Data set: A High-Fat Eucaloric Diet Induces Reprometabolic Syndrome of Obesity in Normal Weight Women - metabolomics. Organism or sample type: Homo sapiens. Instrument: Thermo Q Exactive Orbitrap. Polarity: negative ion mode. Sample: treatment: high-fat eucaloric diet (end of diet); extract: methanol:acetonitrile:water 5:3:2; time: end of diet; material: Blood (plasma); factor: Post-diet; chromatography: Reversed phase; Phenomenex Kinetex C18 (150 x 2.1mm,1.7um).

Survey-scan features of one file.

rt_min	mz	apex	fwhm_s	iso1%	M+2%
1.70	330.891	2.9e4	2	-	-
1.70	262.904	2.7e4	2	-	-
1.70	129.975	2.6e4	4	-	-
1.70	184.925	2.6e4	2	-	-
1.70	131.045	2.2e4	5	-	-
1.70	340.880	2.1e4	2	-	-
1.70	99.027	2.0e4	4	-	-
1.70	252.896	1.9e4	2	-	-
1.70	142.025	1.8e4	2	-	-
1.71	239.092	5.2e5	2	12	-
1.71	290.891	4.3e4	4	-	-
1.71	216.898	4.1e4	3	-	-
1.71	160.948	2.2e4	2	-	-
1.71	229.144	1.7e5	2	-	-
1.71	100.998	1.5e5	2	-	-
1.71	222.903	4.5e4	5	-	-
1.71	251.129	2.9e4	2	-	-
1.71	358.878	2.9e4	2	-	-
1.71	180.939	2.7e4	3	-	-
1.71	314.917	2.1e4	2	-	-
1.72	178.941	3.3e5	8	-	-
1.72	188.071	2.8e5	2	-	-
1.72	234.924	2.0e5	9	-	-
1.72	159.102	1.7e5	2	-	-
1.72	231.051	8.1e4	2	-	-
1.72	248.940	5.0e4	9	-	-
1.72	116.958	5.0e4	6	-	-
1.72	274.917	4.9e4	6	-	-
1.72	246.929	3.2e4	5	-	-
1.72	257.066	3.1e4	3	-	-
1.72	109.003	2.2e4	2	-	-
1.73	232.059	4.2e5	2	21	-
1.73	149.060	3.8e5	2	-	-
1.73	171.102	3.6e5	4	10	-
1.73	280.097	2.5e5	2	-	-
1.73	134.046	1.3e5	2	-	-
1.73	200.923	1.3e5	8	-	-
1.73	233.067	1.2e5	2	-	-
1.73	256.920	9.9e4	7	-	-
1.73	141.029	7.2e4	7	-	-
